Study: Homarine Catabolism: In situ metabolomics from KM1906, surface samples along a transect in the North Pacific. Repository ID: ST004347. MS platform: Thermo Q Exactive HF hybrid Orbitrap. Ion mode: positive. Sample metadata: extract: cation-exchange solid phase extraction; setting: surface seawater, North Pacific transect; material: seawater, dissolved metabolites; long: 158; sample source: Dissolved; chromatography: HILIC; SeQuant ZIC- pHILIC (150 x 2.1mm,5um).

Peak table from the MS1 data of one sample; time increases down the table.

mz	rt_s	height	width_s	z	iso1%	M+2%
304.175	107	3.4e4	19	-	-	-
167.143	107	2.8e4	9	-	-	-
123.081	108	1.1e5	22	-	-	-
237.196	108	8.9e4	11	-	-	-
209.138	108	7.0e4	4	-	-	-
210.149	108	6.3e4	12	-	-	-
166.123	108	6.1e4	17	-	-	-
135.117	108	6.0e4	24	-	-	-
124.112	108	5.4e4	12	-	-	-
214.144	108	5.1e4	32	-	-	-
400.887	108	5.1e4	17	-	-	-
151.096	108	5.1e4	20	-	-	-
113.060	108	5.0e4	26	-	-	-
290.196	108	4.9e4	13	-	-	-
213.112	108	4.6e4	20	-	-	-
84.058	108	4.6e4	14	-	-	-
174.149	108	4.4e4	17	-	-	-
221.074	108	4.2e4	9	-	-	-
248.164	108	4.1e4	29	-	-	-
300.169	108	4.1e4	7	-	-	-
147.080	108	4.1e4	20	-	-	-
332.243	108	3.5e4	10	-	-	-
252.102	108	3.3e4	7	-	-	-
71.050	108	3.3e4	17	-	-	-
208.169	108	3.3e4	26	-	-	-
137.107	108	3.1e4	5	-	-	-
81.045	109	9.9e4	155	-	-	-
432.280	109	8.7e4	11	-	-	-
381.347	109	8.3e4	4	-	-	-
113.096	109	7.0e4	7	-	-	-
232.154	109	6.2e4	19	-	-	-
217.191	109	5.5e4	8	-	-	-
93.041	109	5.3e4	109	-	-	-
242.045	109	5.2e4	17	-	-	-
159.102	109	4.3e4	8	-	-	-
224.149	109	4.0e4	7	-	-	-
354.311	109	4.0e4	4	-	-	-
184.820	109	3.8e4	10	-	-	-
254.175	109	3.5e4	24	-	-	-
286.165	109	3.5e4	8	-	-	-
